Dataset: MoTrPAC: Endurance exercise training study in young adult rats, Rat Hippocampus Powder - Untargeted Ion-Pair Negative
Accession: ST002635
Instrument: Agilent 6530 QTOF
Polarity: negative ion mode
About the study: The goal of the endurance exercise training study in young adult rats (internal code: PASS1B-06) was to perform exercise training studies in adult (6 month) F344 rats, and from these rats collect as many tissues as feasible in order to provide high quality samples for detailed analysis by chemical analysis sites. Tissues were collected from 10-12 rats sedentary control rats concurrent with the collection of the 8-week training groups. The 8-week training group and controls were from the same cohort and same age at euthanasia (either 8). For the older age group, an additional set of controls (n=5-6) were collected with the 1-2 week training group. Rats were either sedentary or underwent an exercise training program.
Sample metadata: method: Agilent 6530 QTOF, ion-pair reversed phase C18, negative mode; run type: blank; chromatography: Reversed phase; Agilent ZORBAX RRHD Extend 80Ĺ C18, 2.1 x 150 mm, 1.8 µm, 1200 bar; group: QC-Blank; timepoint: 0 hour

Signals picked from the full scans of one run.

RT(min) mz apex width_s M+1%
13.51 676.035 1.5e3 10 -
13.51 666.042 1.4e3 34 -
13.51 919.064 1.3e3 16 -
13.51 575.021 1.2e3 35 -
13.51 929.055 1.1e3 10 -
13.51 810.049 1.0e3 11 -
13.51 616.025 1.0e3 14 -
13.51 1032.068 1.0e3 6 -
13.51 390.001 9.7e2 25 -
13.51 955.059 8.8e2 12 -
13.51 585.329 8.1e2 7 -
13.51 975.060 8.0e2 20 -
13.52 907.063 1.7e3 23 -
13.52 901.057 1.7e3 40 -
13.52 656.047 1.6e3 14 -
13.52 706.047 1.5e3 11 -
13.52 708.037 1.4e3 6 -
13.52 636.020 1.4e3 21 -
13.52 982.025 1.3e3 33 -
13.52 740.056 1.3e3 9 -
13.52 732.060 1.2e3 7 -
13.52 961.069 1.1e3 18 -
13.52 626.027 1.0e3 15 -
13.52 942.062 8.8e2 8 -
13.52 594.020 7.4e2 7 -
13.54 778.036 1.7e3 7 -
13.54 919.047 1.6e3 40 -
13.54 710.044 1.6e3 47 -
13.54 639.027 1.5e3 16 -
13.54 635.023 1.5e3 9 -
13.54 971.066 1.4e3 6 -
13.54 722.046 1.3e3 31 -
13.54 638.037 1.3e3 9 -
13.54 840.048 1.3e3 18 -
13.54 928.053 1.1e3 10 -
13.54 642.043 1.1e3 11 -
13.54 624.049 9.9e2 13 -
13.54 932.061 8.9e2 20 -
13.54 584.019 6.7e2 8 -
13.56 691.045 1.7e3 8 -
